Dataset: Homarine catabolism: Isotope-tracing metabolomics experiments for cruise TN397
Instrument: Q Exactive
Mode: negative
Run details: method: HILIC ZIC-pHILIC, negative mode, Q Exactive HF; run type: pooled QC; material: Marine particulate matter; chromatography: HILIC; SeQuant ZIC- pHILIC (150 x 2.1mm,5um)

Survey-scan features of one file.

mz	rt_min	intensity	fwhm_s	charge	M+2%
199.0735	1.87	6.2e4	41	-	-
360.2398	1.87	4.4e4	7	-	-
76.9869	1.89	4.3e5	5	-	-
138.0664	1.89	3.0e5	25	-	-
174.0780	1.89	1.8e5	8	-	-
119.0605	1.89	1.8e5	24	-	-
117.0191	1.89	1.1e5	5	-	-
169.0508	1.89	8.6e4	19	-	-
134.0589	1.89	8.0e4	64	-	-
149.0824	1.89	7.6e4	24	-	-
112.0506	1.89	7.1e4	11	-	-
176.0936	1.89	6.7e4	10	-	-
149.0542	1.89	6.4e4	10	-	-
83.0433	1.89	6.3e4	19	-	-
134.0544	1.89	5.8e4	4	-	-
165.0187	1.89	5.7e4	13	-	-
200.0574	1.89	5.5e4	5	-	-
116.0343	1.89	5.4e4	8	-	-
164.0570	1.89	5.2e4	9	-	-
139.0617	1.89	4.9e4	5	-	-
137.0540	1.89	4.5e4	22	-	-
163.0394	1.90	1.2e5	7	-	-
201.0891	1.90	6.7e4	22	-	-
159.1020	1.90	6.3e4	6	-	-
98.9547	1.92	2.9e5	8	-	-
138.0187	1.92	1.6e5	9	-	-
215.0927	1.92	5.4e4	17	-	-
129.0297	1.92	5.0e4	6	-	-
119.0434	1.92	4.4e4	14	-	-
61.0368	1.93	9.5e4	27	-	-
165.0914	1.93	6.2e4	9	-	-
228.0697	1.95	6.0e4	57	-	-
131.0705	1.96	3.9e5	6	-	-
219.0522	1.96	1.0e5	7	-	-
61.0270	1.96	9.9e4	7	-	-
213.0435	1.96	8.4e4	5	-	-
170.9963	1.96	7.1e4	59	-	-
215.0097	1.96	4.3e4	7	-	-
217.0845	1.96	4.3e4	9	-	-
199.1048	1.98	8.5e4	25	-	-
113.0598	1.98	6.0e4	17	-	-
227.1049	1.98	5.1e4	26	-	-
431.2447	1.99	9.8e4	12	-	-
84.0273	1.99	9.3e4	32	-	-
203.0932	1.99	9.0e4	19	-	-
241.0722	1.99	7.5e4	25	-	-
122.0544	1.99	6.5e4	12	-	-
193.0728	1.99	4.7e4	6	-	-
76.9868	2.01	4.9e5	5	-	-
122.0349	2.01	4.0e5	6	-	-
94.0287	2.01	1.7e5	50	-	-
119.0353	2.01	1.0e5	7	-	-
117.0194	2.01	8.4e4	7	-	-
125.0711	2.01	7.7e4	11	-	-
293.1511	2.01	6.5e4	15	-	-
143.0355	2.01	5.7e4	17	-	-
150.0301	2.01	5.1e4	8	-	-
96.0192	2.01	4.8e4	7	-	-
200.0574	2.01	4.4e4	9	-	-
245.1033	2.02	1.4e5	10	-	-
157.0863	2.02	1.4e5	25	-	-
105.9823	2.02	4.6e4	16	-	-
176.0571	2.02	4.6e4	7	-	-
110.0713	2.02	4.5e4	16	-	-
126.0299	2.02	4.5e4	18	-	-
61.0019	2.04	2.1e5	4	-	-
173.1177	2.04	1.3e5	8	-	-
248.7662	2.04	8.3e4	18	-	-
398.2101	2.04	6.2e4	5	-	-
227.1400	2.04	5.9e4	7	-	-
211.9117	2.04	5.6e4	12	-	-
99.0553	2.04	4.9e4	6	-	-
124.0437	2.04	4.7e4	9	-	-
291.1090	2.05	8.7e4	7	-	-
230.1048	2.05	5.5e4	9	-	-
116.9335	2.05	5.2e4	13	-	-
137.0712	2.05	4.5e4	6	-	-
123.0190	2.07	8.0e4	7	-	-
112.0506	2.07	6.5e4	7	-	-
103.0291	2.07	5.0e4	10	-	-
169.0865	2.10	5.8e4	31	-	-
139.9372	2.10	5.7e4	34	-	-
127.0391	2.10	4.5e4	15	-	-
215.1180	2.11	1.9e5	11	-	-
115.0390	2.11	1.6e5	10	-	-
151.0392	2.13	1.9e5	7	-	-
193.1078	2.13	1.8e5	6	-	-
162.9023	2.13	1.5e5	6	-	-
199.0611	2.13	1.5e5	14	-	-
61.0271	2.13	1.0e5	12	-	-
105.0546	2.13	7.0e4	6	-	-
175.0019	2.13	4.6e4	4	-	-
239.1059	2.14	9.6e4	4	-	-
164.8993	2.14	8.9e4	5	-	-
151.0505	2.14	4.7e4	5	-	-
261.1348	2.16	7.3e4	4	-	-
227.0572	2.16	6.2e4	5	-	-
237.1244	2.17	3.9e5	118	1	-
235.1088	2.17	7.3e4	7	-	-
112.0394	2.17	6.0e4	16	-	-
